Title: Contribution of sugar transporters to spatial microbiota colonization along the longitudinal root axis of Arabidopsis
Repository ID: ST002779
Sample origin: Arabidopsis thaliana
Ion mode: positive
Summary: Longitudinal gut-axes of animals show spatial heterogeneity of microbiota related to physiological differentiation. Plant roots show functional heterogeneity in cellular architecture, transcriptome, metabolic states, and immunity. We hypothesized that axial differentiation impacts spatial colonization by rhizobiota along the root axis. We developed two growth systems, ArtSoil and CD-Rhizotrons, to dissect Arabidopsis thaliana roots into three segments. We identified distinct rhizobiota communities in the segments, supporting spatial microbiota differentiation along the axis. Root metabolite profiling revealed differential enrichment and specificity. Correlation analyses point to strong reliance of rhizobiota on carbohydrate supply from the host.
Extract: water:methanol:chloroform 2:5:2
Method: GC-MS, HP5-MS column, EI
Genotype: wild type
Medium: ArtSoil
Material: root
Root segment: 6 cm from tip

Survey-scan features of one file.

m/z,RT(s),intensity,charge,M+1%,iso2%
78.020,706,1.1e4,-,-,-
133.029,708,3.2e3,-,-,-
205.102,708,5.1e3,-,-,-
244.076,708,4.4e3,-,-,-
307.141,708,3.9e3,-,-,-
186.074,708,3.1e3,-,-,-
116.052,709,2.1e4,-,-,-
130.030,709,1.5e4,-,-,-
306.142,709,1.2e4,-,-,-
131.068,709,9.1e3,-,-,-
117.053,709,6.7e3,-,-,-
234.104,709,6.5e3,1,20,-
61.010,709,6.0e3,1,9,-
143.060,709,5.6e3,-,-,-
100.055,709,4.6e3,-,-,-
118.061,709,4.3e3,-,-,-
144.054,709,3.2e3,-,-,-
157.080,709,3.1e3,-,-,-
74.045,709,1.3e4,-,-,-
128.050,709,5.4e3,-,-,-
129.041,709,5.1e3,-,-,-
69.040,709,4.3e3,-,-,-
100.019,709,3.8e3,-,-,-
132.077,709,3.6e3,-,-,-
217.104,709,1.4e4,-,-,-
191.089,709,3.3e3,-,-,-
218.107,710,5.1e3,-,-,-
299.066,710,3.0e3,-,-,-
116.059,711,4.6e3,-,-,-
210.998,711,7.7e3,1,16,11
75.103,713,4.7e3,-,-,-
156.081,714,6.8e3,-,-,-
239.051,715,1.5e4,1,21,11
342.143,715,2.0e4,1,33,15
75.103,716,4.7e3,-,-,-
244.114,716,3.3e3,-,-,-
217.103,718,1.2e4,1,21,11
218.103,718,2.8e3,-,-,-
129.082,723,1.8e4,-,-,-
140.050,723,1.5e4,1,16,-
133.031,723,1.0e4,-,-,-
221.080,723,7.0e3,-,-,-
132.031,723,6.2e3,-,-,-
320.146,723,5.6e3,1,33,16
150.050,723,3.7e3,-,-,-
276.106,723,3.1e3,1,21,-
363.164,723,2.0e4,1,34,17
174.092,723,1.7e4,1,16,7
100.056,723,1.7e4,-,-,-
158.063,723,1.5e4,-,-,-
218.104,723,1.5e4,-,-,-
204.094,723,1.3e4,1,23,10
258.093,723,1.2e4,1,23,-
130.071,723,9.6e3,-,-,-
214.068,723,6.2e3,-,-,-
72.038,723,5.6e3,-,-,-
274.123,723,5.6e3,-,-,-
219.105,723,4.4e3,-,-,-
114.070,723,4.4e3,-,-,-
202.103,723,4.3e3,-,-,-
117.032,723,3.9e3,-,-,-
113.064,723,3.7e3,-,-,-
112.057,723,3.5e3,-,-,-
186.056,724,4.6e3,1,15,-
217.103,724,8.2e3,-,-,-
101.068,725,6.7e3,-,-,-
267.081,726,4.7e3,1,27,13
223.092,726,3.5e3,1,22,-
134.091,728,4.1e3,-,-,-
138.125,729,1.7e4,1,11,-
110.094,729,1.0e4,1,10,-
69.067,729,6.2e3,-,-,-
67.053,729,4.9e3,-,-,-
75.104,729,4.7e3,-,-,-
93.068,729,4.7e3,-,-,-
91.053,729,4.1e3,1,13,-
97.088,729,3.4e3,-,-,-
81.063,729,3.2e3,-,-,-
95.082,729,2.9e3,-,-,-
61.010,729,2.5e4,1,11,10
218.098,729,1.8e4,1,21,9
192.116,729,1.1e4,1,19,-
82.064,729,9.6e3,-,-,-
80.047,729,8.8e3,-,-,-
83.071,729,7.9e3,-,-,-
108.079,729,6.6e3,-,-,-
94.064,729,6.1e3,-,-,-
185.119,729,4.3e3,1,18,-
122.094,729,2.9e3,1,16,-
170.096,729,4.9e3,-,-,-
136.109,729,3.5e3,-,-,-
217.102,733,5.5e3,1,26,-
89.040,733,4.2e3,1,12,-
100.056,733,2.9e3,-,-,-
197.107,734,9.6e3,1,19,-
86.041,734,5.9e3,-,-,-
333.132,734,4.1e3,1,32,-
286.172,734,3.1e3,-,-,-
204.096,734,3.5e3,-,-,-
285.054,735,2.8e3,1,21,-
